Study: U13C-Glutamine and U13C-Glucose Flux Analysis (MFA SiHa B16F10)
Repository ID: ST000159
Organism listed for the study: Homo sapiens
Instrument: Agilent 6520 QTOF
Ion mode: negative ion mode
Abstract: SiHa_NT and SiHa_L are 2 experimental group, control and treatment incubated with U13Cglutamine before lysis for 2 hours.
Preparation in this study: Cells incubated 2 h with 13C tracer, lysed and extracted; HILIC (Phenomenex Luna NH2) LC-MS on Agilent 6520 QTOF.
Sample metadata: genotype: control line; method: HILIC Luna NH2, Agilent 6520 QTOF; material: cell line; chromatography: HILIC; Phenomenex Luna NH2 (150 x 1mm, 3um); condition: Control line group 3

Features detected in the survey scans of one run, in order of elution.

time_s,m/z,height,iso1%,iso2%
1175,342.824,1.1e3,-,-
1175,354.837,1.0e3,-,-
1177,214.912,2.5e3,-,-
1177,238.861,1.3e3,-,-
1178,211.914,1.4e3,-,-
1178,146.028,1.3e3,-,-
1180,270.929,2.9e3,-,-
1180,253.020,2.0e3,-,-
1180,155.060,1.4e3,-,-
1180,271.100,1.2e3,-,-
1181,330.897,1.8e3,-,-
1182,230.860,2.8e3,-,-
1182,176.980,2.2e3,-,-
1182,449.289,1.9e3,31,-
1182,432.263,1.1e3,-,-
1183,230.911,1.2e3,-,-
1183,286.911,1.0e3,-,-
1184,308.885,1.5e3,-,-
1185,338.989,1.4e3,-,-
1185,342.002,1.2e3,-,-
1186,247.036,2.2e3,-,-
1186,447.270,1.4e3,-,-
1186,285.047,1.1e3,-,-
1186,390.252,1.1e3,-,-
1187,366.991,2.8e3,-,-
1187,249.015,1.6e3,-,-
1187,475.304,1.2e3,-,-
1187,271.880,1.2e3,-,-
1188,254.883,2.2e3,-,-
1190,230.908,1.1e3,-,-
1191,350.859,1.9e3,-,-
1191,250.871,1.3e3,-,-
1191,332.860,1.2e3,-,-
1191,257.925,1.1e3,-,-
1192,276.863,1.2e3,-,-
1192,271.100,1.1e3,-,-
1193,176.045,2.8e3,-,-
1193,313.994,1.7e3,-,-
1193,461.289,1.0e3,-,-
1194,252.861,1.1e3,-,-
